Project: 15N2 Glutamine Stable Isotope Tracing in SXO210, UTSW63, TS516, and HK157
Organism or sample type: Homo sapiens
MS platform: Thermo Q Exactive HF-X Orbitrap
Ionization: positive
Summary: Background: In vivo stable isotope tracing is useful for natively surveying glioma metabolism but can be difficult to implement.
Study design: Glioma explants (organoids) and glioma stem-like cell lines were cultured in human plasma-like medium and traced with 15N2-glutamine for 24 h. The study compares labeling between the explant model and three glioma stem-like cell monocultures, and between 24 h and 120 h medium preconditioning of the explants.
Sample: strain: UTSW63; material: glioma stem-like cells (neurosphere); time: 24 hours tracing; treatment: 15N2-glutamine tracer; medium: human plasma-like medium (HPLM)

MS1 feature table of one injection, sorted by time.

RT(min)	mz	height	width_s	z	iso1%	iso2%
14.27	826.713	3.4e4	33	-	-	-
14.27	422.863	3.4e4	53	-	-	-
14.27	230.916	3.0e4	12	-	-	-
14.27	157.097	2.9e4	22	-	-	-
14.27	355.010	2.9e4	25	-	-	-
14.29	74.060	4.3e5	134	-	-	-
14.29	221.083	4.1e5	317	-	-	-
14.29	390.876	3.0e5	103	-	-	-
14.29	170.128	2.8e5	34	-	-	-
14.29	281.966	1.6e5	100	-	-	-
14.29	216.011	7.6e4	42	-	-	-
14.29	113.070	4.9e4	24	-	-	-
14.29	311.133	4.1e4	26	-	-	-
14.29	668.814	4.1e4	49	-	-	-
14.29	186.039	3.9e4	11	-	-	-
14.29	200.893	2.4e4	20	-	-	-
14.31	222.000	4.5e5	131	-	-	-
14.31	393.946	2.2e5	114	1	16	-
14.31	179.060	1.8e5	54	-	-	-
14.31	402.178	1.7e5	216	-	-	-
14.31	311.943	1.4e5	117	-	-	-
14.31	225.042	1.2e5	74	-	-	-
14.31	221.016	1.2e5	92	-	-	-
14.31	378.899	9.1e4	96	-	-	-
14.31	315.969	8.0e4	93	-	-	-
14.31	219.026	5.0e4	29	-	-	-
14.31	187.126	4.8e4	22	-	-	-
14.31	245.070	3.9e4	18	-	-	-
14.31	278.902	3.4e4	8	-	-	-
14.31	313.112	3.4e4	16	-	-	-
14.31	276.977	2.9e4	21	-	-	-
14.31	297.099	2.9e4	51	-	-	-
14.31	139.050	2.9e4	15	-	-	-
14.31	387.148	2.8e4	25	-	-	-
14.31	250.037	2.8e4	14	-	-	-
14.31	355.943	2.6e4	12	-	-	-
14.31	141.065	2.4e4	27	-	-	-
14.33	353.954	1.1e5	111	-	-	-
14.33	90.074	5.9e4	14	-	-	-
14.33	232.061	4.5e4	44	-	-	-
